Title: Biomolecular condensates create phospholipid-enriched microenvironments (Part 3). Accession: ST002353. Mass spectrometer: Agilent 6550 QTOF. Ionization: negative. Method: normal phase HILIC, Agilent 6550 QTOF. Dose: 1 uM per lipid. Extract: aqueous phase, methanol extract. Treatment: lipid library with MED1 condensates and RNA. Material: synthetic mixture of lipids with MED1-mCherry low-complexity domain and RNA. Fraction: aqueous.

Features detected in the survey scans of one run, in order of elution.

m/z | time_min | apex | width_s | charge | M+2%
467.170 | 1.55 | 3.0e4 | 6 | - | -
363.157 | 1.55 | 2.9e4 | 7 | - | -
207.139 | 1.55 | 2.9e4 | 20 | - | -
168.986 | 1.55 | 2.6e4 | 7 | - | -
223.134 | 1.55 | 2.3e4 | 20 | - | -
276.997 | 1.55 | 2.0e4 | 10 | - | -
327.216 | 1.55 | 1.8e4 | 7 | - | -
237.150 | 1.55 | 1.8e4 | 6 | - | -
234.158 | 1.55 | 1.8e4 | 6 | - | -
219.102 | 1.55 | 1.7e4 | 5 | - | -
323.006 | 1.55 | 1.6e4 | 6 | - | -
337.140 | 1.55 | 1.5e4 | 6 | - | -
218.986 | 1.55 | 1.4e4 | 7 | - | -
307.095 | 1.57 | 3.5e4 | 8 | - | -
347.005 | 1.57 | 3.0e4 | 35 | - | -
144.992 | 1.57 | 2.9e4 | 11 | - | -
308.186 | 1.57 | 2.6e4 | 10 | - | -
194.991 | 1.57 | 2.1e4 | 9 | - | -
243.087 | 1.57 | 2.1e4 | 8 | - | -
118.993 | 1.57 | 1.9e4 | 7 | - | -
416.921 | 1.57 | 1.9e4 | 4 | - | -
329.232 | 1.57 | 1.9e4 | 8 | - | -
349.141 | 1.57 | 1.8e4 | 7 | - | -
286.997 | 1.57 | 1.8e4 | 4 | - | -
433.221 | 1.57 | 1.6e4 | 8 | - | -
130.993 | 1.57 | 1.6e4 | 4 | - | -
365.204 | 1.57 | 1.4e4 | 7 | - | -
439.025 | 1.57 | 1.3e4 | 5 | - | -
226.990 | 1.57 | 1.3e4 | 6 | - | -
438.028 | 1.59 | 4.1e4 | 7 | - | -
213.077 | 1.59 | 4.0e4 | 6 | - | -
426.994 | 1.59 | 3.0e4 | 6 | - | -
351.042 | 1.59 | 2.8e4 | 7 | - | -
255.087 | 1.59 | 2.4e4 | 7 | - | -
440.024 | 1.59 | 2.3e4 | 6 | - | -
171.066 | 1.59 | 2.2e4 | 6 | - | -
132.954 | 1.59 | 2.2e4 | 12 | - | -
621.129 | 1.59 | 2.0e4 | 12 | - | -
429.003 | 1.59 | 1.8e4 | 4 | - | -
346.006 | 1.59 | 1.7e4 | 16 | - | -
376.048 | 1.59 | 1.5e4 | 5 | - | -
384.911 | 1.59 | 1.5e4 | 5 | - | -
359.168 | 1.59 | 1.4e4 | 7 | - | -
349.010 | 1.59 | 1.4e4 | 10 | - | -
379.117 | 1.59 | 1.4e4 | 7 | - | -
301.092 | 1.59 | 1.4e4 | 5 | - | -
162.021 | 1.59 | 1.3e4 | 8 | - | -
393.016 | 1.59 | 1.3e4 | 5 | - | -
374.928 | 1.60 | 4.2e4 | 5 | - | -
919.228 | 1.60 | 4.1e4 | 11 | 1 | -
386.947 | 1.60 | 3.8e4 | 5 | - | -
259.082 | 1.60 | 3.7e4 | 8 | - | -
619.181 | 1.60 | 2.9e4 | 5 | - | -
658.065 | 1.60 | 2.5e4 | 15 | - | -
367.137 | 1.60 | 2.3e4 | 4 | - | -
325.091 | 1.60 | 2.0e4 | 6 | - | -
135.971 | 1.60 | 1.7e4 | 11 | - | -
330.164 | 1.60 | 1.5e4 | 6 | - | -
387.162 | 1.60 | 1.5e4 | 8 | - | -
431.220 | 1.62 | 4.1e4 | 14 | - | -
273.096 | 1.62 | 3.8e4 | 8 | - | -
381.009 | 1.62 | 3.8e4 | 6 | - | -
328.168 | 1.62 | 3.4e4 | 11 | - | -
368.919 | 1.62 | 3.2e4 | 4 | - | -
424.984 | 1.62 | 3.1e4 | 5 | - | -
315.108 | 1.62 | 2.4e4 | 7 | - | -
383.011 | 1.62 | 2.3e4 | 6 | - | -
378.013 | 1.62 | 2.3e4 | 4 | - | -
200.003 | 1.62 | 2.3e4 | 17 | - | -
453.133 | 1.62 | 2.1e4 | 6 | - | -
409.161 | 1.62 | 2.0e4 | 10 | - | -
941.209 | 1.62 | 1.9e4 | 6 | - | -
315.143 | 1.62 | 1.7e4 | 4 | - | -
328.028 | 1.62 | 1.6e4 | 6 | - | -
359.135 | 1.62 | 1.6e4 | 6 | - | -
183.033 | 1.62 | 1.5e4 | 13 | - | -
522.931 | 1.64 | 4.0e4 | 4 | - | -
282.040 | 1.64 | 3.7e4 | 11 | - | -
340.045 | 1.64 | 3.5e4 | 9 | - | -
173.048 | 1.64 | 3.5e4 | 6 | - | -
270.208 | 1.64 | 3.4e4 | 6 | - | -
245.067 | 1.64 | 3.3e4 | 7 | - | -
335.043 | 1.64 | 3.3e4 | 14 | - | -
213.007 | 1.64 | 3.0e4 | 4 | - | -
273.133 | 1.64 | 2.7e4 | 4 | - | -
381.138 | 1.64 | 2.6e4 | 4 | - | -
287.113 | 1.64 | 2.4e4 | 6 | - | -
202.988 | 1.64 | 2.1e4 | 17 | - | -
303.108 | 1.64 | 2.1e4 | 5 | - | -
353.133 | 1.64 | 2.0e4 | 8 | - | -
317.123 | 1.64 | 2.0e4 | 8 | - | -
134.995 | 1.64 | 2.0e4 | 6 | - | -
267.017 | 1.64 | 1.9e4 | 12 | - | -
301.128 | 1.64 | 1.9e4 | 4 | - | -
418.064 | 1.64 | 1.9e4 | 5 | - | -
182.983 | 1.64 | 1.8e4 | 19 | - | -
248.021 | 1.64 | 1.7e4 | 8 | - | -
257.103 | 1.64 | 1.7e4 | 6 | - | -
137.892 | 1.64 | 1.7e4 | 16 | - | -
448.032 | 1.64 | 1.6e4 | 9 | - | -
285.097 | 1.64 | 1.6e4 | 5 | - | -
287.149 | 1.64 | 1.6e4 | 7 | - | -
692.400 | 1.64 | 1.5e4 | 8 | - | -
197.808 | 1.64 | 1.5e4 | 12 | - | -
297.096 | 1.64 | 1.3e4 | 4 | - | -
285.133 | 1.64 | 1.3e4 | 5 | - | -
693.397 | 1.64 | 1.3e4 | 6 | - | -
316.041 | 1.65 | 1.9e4 | 16 | - | -
319.114 | 1.77 | 3.3e4 | 33 | - | -
252.942 | 1.85 | 3.7e4 | 11 | - | -
203.058 | 1.85 | 2.9e4 | 16 | - | -
153.006 | 1.85 | 2.7e4 | 18 | - | -
257.925 | 1.87 | 3.4e4 | 5 | - | -
261.072 | 1.88 | 2.9e4 | 28 | - | -
338.899 | 1.88 | 2.8e4 | 4 | - | -
755.054 | 1.88 | 2.6e4 | 7 | - | -
194.906 | 1.90 | 2.9e4 | 16 | - | -
215.091 | 1.92 | 2.7e4 | 13 | - | -
253.145 | 1.95 | 3.1e4 | 16 | - | -
231.017 | 1.95 | 2.8e4 | 10 | - | -
98.949 | 1.95 | 2.6e4 | 8 | - | -
282.040 | 1.97 | 4.0e4 | 24 | - | -
132.955 | 1.97 | 3.5e4 | 19 | - | -
153.869 | 1.97 | 3.0e4 | 7 | - | -
249.979 | 1.97 | 2.9e4 | 38 | - | -
197.014 | 1.97 | 2.7e4 | 6 | - | -
391.009 | 1.97 | 2.6e4 | 10 | - | -
68.996 | 1.97 | 2.6e4 | 20 | - | -
252.016 | 1.98 | 3.9e4 | 32 | - | -
329.154 | 1.98 | 3.9e4 | 26 | - | -
296.063 | 1.98 | 3.2e4 | 14 | - | -
96.960 | 1.98 | 3.1e4 | 13 | - | -
358.052 | 1.98 | 2.8e4 | 33 | - | -
187.063 | 1.98 | 2.5e4 | 16 | - | -
347.006 | 1.98 | 2.2e4 | 8 | - | -
340.046 | 2.00 | 2.8e4 | 36 | - | -
243.179 | 2.02 | 3.8e4 | 38 | - | -
184.020 | 2.02 | 3.2e4 | 10 | - | -
329.922 | 2.05 | 3.5e4 | 22 | - | -
346.159 | 2.05 | 2.7e4 | 43 | - | -
337.898 | 2.05 | 2.1e4 | 5 | - | -
280.151 | 2.07 | 3.6e4 | 37 | - | -
276.932 | 2.07 | 3.5e4 | 20 | - | -
328.168 | 2.07 | 3.1e4 | 49 | - | -
159.031 | 2.07 | 2.8e4 | 13 | - | -
228.161 | 2.07 | 2.7e4 | 26 | - | -
239.042 | 2.07 | 2.1e4 | 15 | - | -
692.401 | 2.08 | 3.2e4 | 42 | - | -
252.942 | 2.10 | 2.8e4 | 19 | - | -
340.003 | 2.10 | 2.0e4 | 15 | - | -
314.066 | 2.12 | 2.0e4 | 21 | - | -
116.929 | 2.12 | 2.0e4 | 7 | - | -
120.972 | 2.15 | 2.4e4 | 10 | - | -
693.397 | 2.17 | 2.9e4 | 42 | - | -
809.561 | 2.18 | 2.8e4 | 35 | - | -
281.037 | 2.18 | 2.2e4 | 13 | - | -
390.187 | 2.21 | 2.8e4 | 34 | - | -
220.939 | 2.23 | 1.6e4 | 18 | - | -
96.922 | 2.26 | 2.1e4 | 32 | - | -
440.872 | 2.26 | 1.7e4 | 6 | - | -
170.993 | 2.30 | 2.8e4 | 24 | - | -
87.973 | 2.31 | 2.7e4 | 32 | - | -
195.977 | 2.31 | 2.3e4 | 28 | - | -
242.132 | 2.31 | 1.9e4 | 5 | - | -
168.935 | 2.31 | 1.8e4 | 11 | - | -
89.970 | 2.31 | 1.8e4 | 16 | - | -
144.992 | 2.31 | 1.7e4 | 11 | - | -
142.974 | 2.33 | 3.6e4 | 37 | - | -
218.942 | 2.33 | 2.7e4 | 41 | - | -
138.924 | 2.33 | 2.4e4 | 17 | - | -
140.977 | 2.35 | 4.0e4 | 38 | - | -
289.253 | 2.38 | 1.6e4 | 9 | - | -
212.034 | 2.40 | 2.0e4 | 11 | - | -
82.962 | 2.41 | 3.7e4 | 24 | - | -
261.135 | 2.41 | 1.9e4 | 8 | - | -
116.929 | 2.41 | 1.5e4 | 10 | - | -
207.062 | 2.43 | 2.7e4 | 10 | - | -
70.946 | 2.43 | 2.2e4 | 20 | - | -
219.089 | 2.43 | 1.9e4 | 6 | - | -
411.035 | 2.43 | 1.5e4 | 8 | - | -
433.218 | 2.45 | 1.7e4 | 13 | - | -
305.024 | 2.46 | 3.2e4 | 6 | - | -
307.026 | 2.46 | 1.8e4 | 5 | - | -
72.993 | 2.46 | 1.7e4 | 7 | - | -
393.278 | 2.46 | 1.6e4 | 5 | - | -
460.027 | 2.48 | 3.3e4 | 6 | - | -
234.065 | 2.48 | 2.2e4 | 12 | - | -
241.575 | 2.48 | 1.9e4 | 7 | - | -
413.977 | 2.50 | 4.2e4 | 5 | - | -
348.042 | 2.50 | 2.4e4 | 4 | - | -
415.975 | 2.50 | 2.2e4 | 4 | - | -
405.058 | 2.50 | 1.5e4 | 6 | - | -
95.977 | 2.51 | 4.1e4 | 12 | - | -
208.029 | 2.51 | 1.5e4 | 4 | - | -
421.057 | 2.53 | 1.7e4 | 5 | - | -
534.003 | 2.54 | 3.0e4 | 5 | - | -
123.013 | 2.54 | 1.7e4 | 6 | - | -
369.007 | 2.60 | 2.2e4 | 21 | - | -
495.151 | 2.61 | 2.6e4 | 11 | - | -
204.995 | 2.61 | 1.8e4 | 13 | - | -
200.024 | 2.63 | 3.0e4 | 7 | - | -
555.220 | 2.63 | 2.9e4 | 14 | - | -
375.979 | 2.63 | 2.3e4 | 10 | - | -
225.020 | 2.63 | 2.2e4 | 15 | - | -
340.003 | 2.65 | 3.9e4 | 73 | - | -
505.133 | 2.65 | 3.3e4 | 14 | - | -
665.354 | 2.66 | 4.0e4 | 31 | - | -
163.025 | 2.66 | 3.5e4 | 12 | - | -
184.038 | 2.66 | 3.2e4 | 15 | - | -
226.040 | 2.66 | 2.8e4 | 14 | - | -
171.043 | 2.69 | 3.6e4 | 10 | - | -
328.985 | 2.69 | 2.9e4 | 7 | - | -
234.065 | 2.71 | 4.0e4 | 13 | - | -
151.061 | 2.73 | 3.2e4 | 6 | - | -
636.086 | 2.73 | 3.1e4 | 10 | - | -
637.088 | 2.73 | 2.9e4 | 10 | - | -
289.269 | 2.76 | 3.4e4 | 16 | - | -
607.145 | 2.76 | 2.8e4 | 8 | - | -
356.035 | 2.76 | 2.6e4 | 6 | - | -
282.039 | 2.78 | 3.3e4 | 30 | - | -
919.227 | 2.78 | 2.7e4 | 4 | - | -
132.954 | 2.79 | 3.0e4 | 13 | - | -
342.022 | 2.81 | 3.4e4 | 17 | - | -
253.001 | 2.83 | 2.8e4 | 17 | - | -
252.015 | 2.84 | 3.4e4 | 34 | - | -
267.014 | 2.84 | 2.4e4 | 17 | - | -
249.978 | 2.86 | 3.4e4 | 136 | - | -
133.087 | 2.88 | 2.8e4 | 12 | - | -
158.939 | 2.88 | 2.7e4 | 22 | - | -
213.012 | 2.91 | 3.8e4 | 42 | - | -
389.014 | 2.91 | 3.4e4 | 60 | - | -
72.993 | 2.91 | 3.4e4 | 63 | - | -
80.965 | 2.93 | 2.8e4 | 11 | - | -
168.989 | 2.94 | 2.5e4 | 9 | - | -
414.080 | 2.96 | 3.2e4 | 12 | - | -
393.011 | 2.98 | 3.9e4 | 191 | - | -
137.036 | 2.98 | 3.0e4 | 7 | - | -
325.176 | 2.98 | 2.3e4 | 13 | - | -
100.004 | 2.99 | 2.7e4 | 25 | - | -
342.022 | 3.16 | 3.0e4 | 12 | - | -
119.035 | 3.19 | 2.8e4 | 12 | - | -
227.202 | 3.21 | 2.9e4 | 25 | - | -
333.037 | 3.24 | 3.5e4 | 135 | - | -
130.945 | 3.26 | 2.8e4 | 39 | - | -
130.993 | 3.29 | 3.0e4 | 61 | - | -
168.987 | 3.31 | 3.1e4 | 16 | - | -
118.993 | 3.39 | 3.2e4 | 159 | - | -
342.004 | 3.41 | 3.9e4 | 98 | - | -
215.060 | 3.42 | 3.6e4 | 9 | - | -
335.043 | 3.52 | 4.0e4 | 22 | - | -
232.980 | 3.62 | 4.1e4 | 10 | - | -
167.002 | 3.70 | 4.0e4 | 25 | - | -
130.945 | 3.84 | 2.7e4 | 8 | - | -
190.015 | 3.84 | 2.7e4 | 5 | - | -
153.990 | 3.90 | 3.2e4 | 24 | - | -
182.997 | 3.90 | 2.8e4 | 18 | - | -
72.993 | 3.92 | 2.8e4 | 27 | - | -
340.002 | 3.94 | 2.6e4 | 5 | - | -
114.934 | 4.05 | 3.3e4 | 18 | - | -
130.993 | 4.08 | 2.7e4 | 8 | - | -
146.041 | 4.30 | 2.9e4 | 34 | - | -
340.002 | 4.40 | 2.8e4 | 17 | - | -
158.106 | 4.50 | 2.7e4 | 23 | - | -
130.946 | 4.63 | 2.7e4 | 8 | - | -
187.073 | 4.78 | 3.8e4 | 149 | - | -
146.041 | 4.79 | 2.8e4 | 24 | - | -
138.984 | 4.86 | 3.4e4 | 18 | - | -
379.251 | 4.89 | 2.6e4 | 11 | - | -
194.990 | 5.06 | 2.8e4 | 46 | - | -
188.982 | 5.08 | 4.0e4 | 389 | - | -
167.002 | 5.28 | 2.7e4 | 7 | - | -
333.037 | 5.28 | 2.6e4 | 31 | - | -
379.252 | 5.42 | 2.8e4 | 31 | - | -
290.099 | 5.46 | 4.0e4 | 177 | - | -
256.236 | 5.46 | 3.2e4 | 110 | - | -
118.993 | 5.54 | 2.7e4 | 9 | - | -
241.217 | 5.56 | 2.8e4 | 21 | - | -
182.996 | 5.57 | 3.2e4 | 19 | - | -
170.991 | 5.61 | 3.1e4 | 62 | - | -
100.934 | 6.08 | 2.7e4 | 13 | - | -
336.050 | 6.28 | 3.5e4 | 24 | - | -
473.032 | 6.35 | 2.5e4 | 14 | - | -
61.988 | 6.38 | 2.7e4 | 22 | - | -
241.217 | 6.63 | 2.8e4 | 10 | - | -
289.461 | 6.68 | 2.7e4 | 7 | - | -
185.082 | 6.80 | 2.5e4 | 13 | - | -
100.934 | 6.85 | 2.7e4 | 36 | - | -
73.041 | 7.16 | 2.6e4 | 5 | - | -
117.030 | 7.18 | 4.2e4 | 16 | - | -
127.077 | 7.51 | 3.8e4 | 11 | - | -
215.067 | 7.52 | 2.6e4 | 13 | - | -
393.012 | 7.54 | 2.8e4 | 30 | - | -
171.139 | 7.57 | 2.4e4 | 4 | - | -
143.073 | 7.69 | 3.0e4 | 8 | - | -
161.045 | 7.71 | 3.9e4 | 8 | - | -
473.033 | 7.76 | 3.1e4 | 57 | - | -
941.209 | 7.81 | 3.2e4 | 50 | - | -
393.012 | 7.81 | 2.3e4 | 5 | - | -
447.036 | 7.84 | 2.3e4 | 10 | - | -
188.019 | 7.86 | 3.7e4 | 13 | - | -
191.056 | 7.87 | 2.7e4 | 6 | - | -
205.072 | 7.96 | 3.7e4 | 20 | - | -
130.994 | 7.97 | 2.3e4 | 80 | - | -
161.044 | 7.99 | 3.6e4 | 10 | - | -
356.010 | 8.00 | 2.8e4 | 39 | - | -
163.024 | 8.04 | 2.4e4 | 26 | - | -
227.139 | 8.07 | 2.6e4 | 4 | - | -
181.026 | 8.07 | 2.0e4 | 4 | - | -
130.051 | 8.09 | 3.3e4 | 13 | - | -
156.030 | 8.09 | 2.7e4 | 23 | - | -
118.994 | 8.09 | 2.4e4 | 82 | - | -
187.097 | 8.14 | 2.7e4 | 22 | - | -
44.997 | 8.15 | 2.6e4 | 76 | - | -
72.993 | 8.15 | 2.0e4 | 73 | - | -
308.999 | 8.19 | 1.5e4 | 8 | - | -
190.033 | 8.22 | 3.4e4 | 8 | - | -
220.989 | 8.24 | 2.4e4 | 79 | - | -
649.114 | 8.24 | 2.4e4 | 35 | - | -
89.024 | 8.24 | 2.1e4 | 11 | - | -
170.992 | 8.25 | 2.4e4 | 75 | - | -
225.011 | 8.27 | 2.3e4 | 12 | - | -
136.993 | 8.30 | 2.5e4 | 12 | - | -
165.024 | 8.30 | 2.0e4 | 15 | - | -
290.951 | 8.30 | 1.8e4 | 5 | - | -
434.862 | 8.30 | 1.6e4 | 62 | - | -
192.992 | 8.30 | 1.5e4 | 60 | - | -
241.217 | 8.32 | 4.1e4 | 124 | - | -
209.016 | 8.32 | 3.5e4 | 13 | - | -
174.953 | 8.32 | 3.3e4 | 46 | - | -
60.993 | 8.32 | 3.1e4 | 14 | - | -
156.004 | 8.32 | 2.6e4 | 80 | - | -
357.026 | 8.32 | 1.8e4 | 14 | - | -
267.014 | 8.32 | 1.8e4 | 66 | - | -
220.940 | 8.32 | 1.6e4 | 8 | - | -
210.973 | 8.34 | 1.7e4 | 18 | - | -
419.034 | 8.34 | 1.6e4 | 8 | - | -
251.006 | 8.34 | 1.3e4 | 12 | - | -
204.016 | 8.35 | 3.2e4 | 8 | - | -
483.136 | 8.35 | 2.5e4 | 14 | - | -
217.047 | 8.35 | 2.0e4 | 7 | - | -
369.011 | 8.35 | 1.9e4 | 11 | - | -
171.910 | 8.35 | 1.8e4 | 14 | - | -
208.935 | 8.35 | 1.7e4 | 6 | - | -
430.835 | 8.35 | 1.7e4 | 7 | - | -
487.027 | 8.35 | 1.5e4 | 7 | - | -
146.046 | 8.38 | 3.2e4 | 6 | - | -
289.959 | 8.38 | 3.0e4 | 9 | - | -
242.988 | 8.38 | 2.3e4 | 76 | - | -
250.003 | 8.38 | 2.2e4 | 9 | - | -
249.976 | 8.38 | 1.8e4 | 71 | - | -
327.032 | 8.38 | 1.3e4 | 55 | - | -
112.937 | 8.40 | 2.8e4 | 21 | - | -
204.053 | 8.40 | 2.5e4 | 7 | - | -
39.004 | 8.40 | 1.7e4 | 55 | - | -
246.992 | 8.40 | 1.5e4 | 7 | - | -
259.004 | 8.42 | 1.3e4 | 55 | - | -
253.001 | 8.43 | 2.5e4 | 84 | - | -
725.089 | 8.43 | 1.4e4 | 9 | - | -
115.077 | 8.43 | 1.2e4 | 52 | - | -
385.005 | 8.43 | 1.1e4 | 15 | - | -
239.020 | 8.43 | 1.1e4 | 7 | - | -
405.015 | 8.43 | 1.1e4 | 31 | - | -
325.010 | 8.43 | 1.0e4 | 17 | - | -
92.996 | 8.43 | 9.6e3 | 20 | - | -
302.013 | 8.43 | 9.4e3 | 19 | - | -
284.012 | 8.43 | 9.3e3 | 13 | - | -
192.912 | 8.43 | 8.6e3 | 18 | - | -
339.010 | 8.43 | 8.2e3 | 18 | - | -
73.029 | 8.43 | 8.0e3 | 12 | - | -
619.021 | 8.43 | 7.9e3 | 11 | - | -
533.014 | 8.43 | 7.8e3 | 17 | - | -
348.014 | 8.43 | 7.7e3 | 16 | - | -
306.007 | 8.43 | 7.2e3 | 8 | - | -
310.010 | 8.43 | 7.2e3 | 10 | - | -
601.022 | 8.43 | 7.2e3 | 16 | - | -
565.020 | 8.43 | 6.6e3 | 17 | - | -
433.015 | 8.45 | 2.3e4 | 31 | - | -
244.989 | 8.45 | 2.0e4 | 71 | - | -
268.014 | 8.45 | 1.5e4 | 20 | - | -
525.016 | 8.45 | 1.1e4 | 17 | - | -
393.049 | 8.45 | 1.0e4 | 14 | - | -
187.997 | 8.45 | 8.7e3 | 8 | - | -
401.013 | 8.45 | 8.4e3 | 19 | - | -
281.006 | 8.45 | 8.0e3 | 4 | - | -
465.015 | 8.45 | 7.8e3 | 16 | - | -
552.999 | 8.45 | 7.5e3 | 17 | - | -
543.013 | 8.45 | 7.3e3 | 15 | - | -
527.012 | 8.45 | 7.2e3 | 13 | - | -
452.020 | 8.45 | 6.4e3 | 15 | - | -
455.003 | 8.47 | 1.8e4 | 30 | - | -
326.994 | 8.47 | 1.6e4 | 42 | - | -
191.003 | 8.47 | 1.3e4 | 12 | - | -
431.012 | 8.47 | 1.3e4 | 21 | - | -
180.991 | 8.47 | 1.3e4 | 52 | - | -
304.024 | 8.47 | 1.2e4 | 14 | - | -
409.002 | 8.47 | 1.2e4 | 52 | - | -
435.010 | 8.47 | 1.1e4 | 7 | - | -
218.990 | 8.47 | 1.1e4 | 52 | - | -
475.014 | 8.47 | 1.0e4 | 18 | - | -
419.024 | 8.47 | 1.0e4 | 9 | - | -
